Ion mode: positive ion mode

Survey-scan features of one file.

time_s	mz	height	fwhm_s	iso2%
116	169.015	3.2e1	3	-
116	205.037	3.2e1	5	-
116	102.091	2.0e1	3	-
116	189.129	1.7e1	3	-
117	111.968	4.8e0	5	-
118	260.164	1.8e1	4	-
118	135.950	5.1e0	4	-
120	145.929	7.4e0	5	-
120	130.970	2.1e1	7	-
121	649.220	1.3e1	3	-
121	613.153	8.1e0	4	-
121	115.043	6.1e0	6	-
121	102.946	4.1e0	4	-
122	111.028	1.2e1	4	-
122	127.041	7.4e0	3	-
122	116.073	2.4e1	4	-
122	308.090	8.1e0	4	-
122	130.053	8.1e0	7	-
123	275.062	6.1e0	4	-
123	288.204	1.2e1	3	-
123	145.043	9.1e0	5	-
124	185.003	6.1e0	5	-
124	115.968	1.5e1	3	-
125	111.019	1.5e1	11	-
125	142.963	1.0e1	6	-
125	275.989	4.1e0	4	-
125	102.025	4.1e0	2	-
125	241.161	2.0e1	4	-
125	290.178	4.1e0	4	-
126	130.966	2.3e1	4	-
126	201.017	1.5e1	3	-
126	323.090	5.1e0	5	-
127	347.114	1.6e1	2	-
127	130.046	7.6e0	5	-
127	155.006	3.4e1	14	-
127	145.931	8.7e0	5	-
128	307.087	1.5e1	6	-
128	100.512	9.1e0	6	-
129	129.103	5.5e0	3	-
130	159.969	6.1e0	5	-
131	322.094	1.0e1	4	-
131	110.019	6.1e0	6	-
132	481.103	2.2e1	4	-
132	569.154	1.6e1	4	-
132	258.892	5.1e0	2	-
132	268.115	7.1e0	6	-
132	194.118	4.2e0	4	-
134	185.946	8.2e0	4	-
134	138.984	5.1e0	6	-
134	102.094	2.2e1	16	-
134	143.963	1.4e1	4	-
134	303.889	4.1e0	4	-
135	128.953	3.4e1	16	-
135	139.969	6.6e0	5	-
135	111.020	1.7e1	7	-
135	306.041	1.6e1	3	-
135	185.990	1.4e1	4	-
135	107.081	4.1e0	6	-
136	160.079	2.1e1	4	-
137	155.006	3.5e1	8	-
137	140.046	6.1e0	5	-
137	140.958	5.1e0	5	-
138	141.058	8.7e0	5	-
138	100.513	5.1e0	7	-
139	201.012	1.4e1	4	-
139	109.031	1.2e1	4	-
140	286.149	1.3e1	5	-
140	186.960	2.0e1	12	-
142	112.970	9.1e0	4	-
142	185.948	9.1e0	6	-
143	130.970	3.4e1	11	-
143	179.054	2.1e1	7	-
143	149.956	9.1e0	5	-
143	142.964	1.0e1	3	-
144	115.967	1.8e1	8	-
144	112.962	8.7e0	5	-
145	385.978	7.1e0	3	-
145	114.982	8.1e0	4	-
145	202.958	6.1e0	5	-
147	128.956	3.6e1	19	-
147	187.067	1.6e1	4	-
148	111.023	2.3e1	8	-
148	201.014	1.7e1	6	-
148	100.512	9.1e0	7	-
149	130.974	3.4e1	4	-
149	343.207	4.1e0	4	-
149	111.983	1.4e1	6	-
149	115.971	9.9e0	5	-
149	112.018	8.1e0	6	-
150	116.073	1.3e1	4	-
151	161.965	7.1e0	5	-
151	189.959	3.6e1	4	-
153	103.056	3.4e1	3	-
154	128.952	3.3e1	6	-
155	395.136	1.0e1	3	-
155	179.078	1.3e1	4	-
155	195.130	1.2e1	4	-
156	130.971	3.6e1	11	-
156	137.066	3.1e1	3	-
156	186.959	2.3e1	6	-
